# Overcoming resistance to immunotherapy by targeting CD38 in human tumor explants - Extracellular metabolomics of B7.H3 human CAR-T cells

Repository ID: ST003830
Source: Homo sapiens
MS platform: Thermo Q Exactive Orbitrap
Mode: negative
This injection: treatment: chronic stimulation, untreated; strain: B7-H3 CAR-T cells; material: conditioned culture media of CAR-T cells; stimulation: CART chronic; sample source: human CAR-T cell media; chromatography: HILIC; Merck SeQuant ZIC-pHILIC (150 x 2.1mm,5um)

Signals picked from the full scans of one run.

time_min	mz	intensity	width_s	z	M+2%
10.91	225.061	2.9e5	9	-	-
10.93	363.068	1.5e6	14	1	-
10.93	238.977	1.4e6	9	-	-
10.93	141.019	1.1e6	22	-	-
10.93	363.002	1.0e6	9	-	-
10.93	281.970	5.8e5	10	-	-
10.93	305.032	4.5e5	8	-	-
10.93	312.977	4.4e5	32	-	-
10.93	321.027	3.6e5	7	-	-
10.93	226.002	3.1e5	9	-	-
10.93	247.026	3.0e5	7	-	-
10.95	273.072	2.0e6	12	1	-
10.95	279.072	1.4e6	12	1	-
10.95	131.046	1.2e6	30	-	-
10.95	200.986	1.1e6	9	-	-
10.95	162.049	9.4e5	17	-	-
10.95	299.015	9.1e5	12	-	-
10.95	429.024	9.0e5	8	-	-
10.95	243.062	8.6e5	12	-	-
10.95	205.052	7.2e5	14	-	-
10.95	285.018	7.1e5	13	-	-
10.95	320.067	5.0e5	8	-	-
10.95	196.895	3.8e5	10	-	-
10.95	201.038	3.6e5	8	-	-
10.95	217.029	3.5e5	13	-	-
10.95	135.945	3.3e5	20	-	-
10.95	428.028	3.2e5	9	-	-
10.95	260.910	3.1e5	12	-	-
10.95	236.988	3.1e5	9	-	-
10.95	359.119	2.9e5	6	-	-
10.97	345.057	3.3e6	12	1	6
10.97	321.063	2.2e6	7	1	31
10.97	364.057	1.3e6	7	-	-
10.97	379.069	7.3e5	8	-	-
10.97	291.083	6.7e5	15	-	-
10.97	293.051	4.3e5	12	-	-
10.97	283.029	4.2e5	10	-	-
10.97	316.954	4.2e5	13	-	-
10.97	511.111	3.6e5	7	-	-
10.97	434.864	3.5e5	14	-	-
10.97	259.046	3.2e5	12	-	-
10.99	278.051	8.5e5	9	-	-
10.99	259.057	7.5e5	12	-	-
10.99	193.035	6.4e5	21	-	-
10.99	397.079	4.6e5	8	-	-
10.99	387.010	3.5e5	8	-	-
10.99	230.996	3.1e5	13	-	-
10.99	213.051	2.8e5	9	-	-
11.00	261.007	2.2e6	9	1	-
11.00	629.089	1.4e6	10	1	-
11.00	140.983	1.1e6	9	-	-
11.00	170.993	9.7e5	13	-	-
11.00	142.998	7.8e5	12	-	-
11.00	461.058	5.3e5	12	-	-
11.00	201.004	4.0e5	17	-	-
11.00	727.066	3.7e5	10	-	-
11.00	360.944	3.0e5	8	-	-
11.00	261.025	2.9e5	27	-	-
11.00	124.988	2.8e5	10	-	-
11.02	289.032	1.5e6	10	-	-
11.02	185.009	1.3e6	9	-	-
11.02	469.204	8.6e5	13	-	-
11.02	257.030	5.8e5	10	-	-
11.02	218.030	5.6e5	14	-	-
11.02	252.924	5.2e5	30	-	-
11.02	749.051	3.9e5	9	-	-
11.02	316.937	3.6e5	10	-	-
11.02	279.035	3.4e5	17	-	-
11.04	531.110	2.5e6	12	1	-
11.04	245.030	1.5e6	10	-	-
11.04	651.071	4.4e5	10	-	-
11.04	553.092	4.0e5	12	-	-
11.04	367.051	2.9e5	8	-	-
11.06	395.064	1.5e6	9	1	-
11.06	319.030	1.4e6	10	1	-
11.06	149.009	7.7e5	8	-	-
11.06	108.045	5.1e5	30	-	-
11.06	305.062	4.9e5	9	-	-
11.06	247.046	4.8e5	9	-	-
11.06	249.061	3.9e5	8	-	-
11.06	186.004	3.5e5	8	-	-
11.06	394.067	3.4e5	13	-	-
11.06	307.030	3.2e5	15	-	-
11.06	335.136	3.1e5	12	-	-
11.08	477.069	1.4e6	9	1	-
11.08	146.993	4.7e5	7	-	-
11.08	769.302	3.2e5	9	-	-
11.08	424.041	3.2e5	5	-	-
11.08	361.153	2.9e5	9	-	-
11.10	425.038	1.5e6	7	1	-
11.10	217.035	7.3e5	15	-	-
11.10	671.323	7.1e5	8	-	-
11.10	406.031	7.1e5	9	-	-
11.10	455.116	6.1e5	12	-	-
11.10	371.134	5.4e5	10	-	-
11.10	317.146	3.4e5	15	-	-
11.10	476.072	3.3e5	10	-	-
11.10	156.078	2.9e5	12	-	-
11.12	407.027	3.1e6	10	1	-
11.12	131.082	2.7e6	13	-	-
11.12	469.063	1.4e6	13	-	-
11.12	439.130	4.7e5	14	-	-
11.12	365.016	3.4e5	8	-	-
11.14	392.015	1.3e6	10	-	-
11.14	267.107	7.4e5	13	-	-
11.14	108.045	5.7e5	54	-	-
11.14	468.067	3.1e5	14	-	-
11.14	117.036	3.1e5	8	-	-
11.16	115.040	5.9e5	90	-	-
11.16	381.048	3.1e5	23	-	-
11.18	272.041	3.0e6	15	1	-
11.18	125.024	2.6e6	48	-	-
11.18	130.087	1.9e6	36	-	-
11.18	543.178	1.8e6	9	1	-
11.18	641.157	1.0e6	8	1	-
11.18	663.138	4.2e5	8	-	-
11.18	135.073	3.8e5	7	-	-
11.18	470.067	3.0e5	15	-	-
11.18	118.014	2.9e5	7	-	-
11.20	351.037	2.8e6	20	-	-
11.20	379.032	2.1e6	18	-	-
11.20	307.047	1.7e6	14	1	-
11.20	105.757	4.3e5	14	-	-
11.22	437.018	1.3e6	10	1	-
11.22	326.973	1.1e6	16	-	-
11.22	145.098	9.8e5	14	-	-
11.22	217.119	4.9e5	12	-	-
11.22	306.051	4.8e5	14	-	-
11.22	161.026	3.9e5	21	-	-
11.22	117.036	3.8e5	15	-	-
11.22	72.993	3.2e5	18	-	-
11.22	308.154	2.8e5	14	-	-
11.23	415.036	3.1e6	17	1	-
11.23	156.030	2.1e6	13	-	-
11.23	228.996	1.4e6	24	-	-
11.23	362.084	1.1e6	31	-	-
11.23	157.011	9.3e5	20	-	-
11.23	390.954	7.9e5	20	-	-
11.23	304.991	3.2e5	17	-	-
11.23	228.984	2.9e5	10	-	-
11.25	279.052	1.3e6	16	1	-
11.25	456.992	1.2e6	15	1	23
11.25	350.041	6.9e5	21	-	-
11.25	152.986	3.9e5	12	-	-
11.25	217.976	2.8e5	14	-	-
11.25	134.989	2.8e5	7	-	-
11.27	88.988	8.8e5	7	-	-
11.27	346.947	6.7e5	29	-	-
11.27	378.036	6.2e5	18	-	-
11.27	352.041	4.6e5	16	1	-
11.27	278.057	3.9e5	14	-	-
11.27	380.036	3.0e5	9	-	-
11.29	289.115	9.2e5	9	-	-
11.29	309.992	5.5e5	27	-	-
11.29	219.175	5.2e5	512	-	-
11.29	131.082	4.9e5	7	-	-
11.29	348.955	2.9e5	27	-	-
11.31	117.019	1.5e6	31	-	-
11.31	580.259	5.8e5	67	-	-
11.31	392.028	4.9e5	8	-	-
11.31	176.020	2.9e5	9	-	-
11.31	291.083	2.8e5	18	-	-
11.33	328.937	1.2e6	23	-	-
11.33	338.073	9.0e5	14	1	-
11.33	231.109	5.6e5	12	-	-
11.33	200.020	5.5e5	18	-	-
11.33	221.030	4.1e5	35	-	-
11.33	136.040	4.0e5	16	-	-
11.33	313.020	3.4e5	13	-	-
11.35	310.988	1.9e6	28	-	-
11.35	124.040	1.8e6	79	-	-
11.35	178.051	1.0e6	14	-	-
11.35	201.135	9.1e5	18	-	-
11.35	220.976	4.8e5	14	-	-
11.35	273.025	4.1e5	29	-	-
11.35	321.046	3.9e5	22	-	-
11.37	335.073	4.1e5	10	-	-
11.41	105.019	3.1e6	13	-	-
11.41	255.014	2.8e5	12	-	-
11.45	467.044	4.3e5	10	-	-
11.45	363.038	4.3e5	16	-	-
11.45	247.045	3.1e5	12	-	-
11.47	428.084	2.9e6	10	1	6
11.47	184.985	2.3e6	12	1	-
11.47	78.959	1.2e6	17	-	-
11.47	293.051	5.6e5	21	-	-
11.47	432.091	4.6e5	9	-	-
11.47	316.981	3.8e5	26	-	-
11.47	267.035	3.8e5	12	-	-
11.47	179.019	3.2e5	13	-	-
11.49	388.965	1.3e6	23	1	-
11.49	135.025	9.0e5	17	-	-
11.49	201.051	7.7e5	10	-	-
11.49	387.969	3.4e5	24	-	-
11.50	239.003	1.2e6	35	-	-
11.52	260.041	2.3e6	12	1	-
11.52	204.999	1.0e6	16	-	-
11.52	341.072	8.3e5	13	-	-
11.52	334.046	6.3e5	13	-	-
11.52	213.004	6.1e5	16	-	-
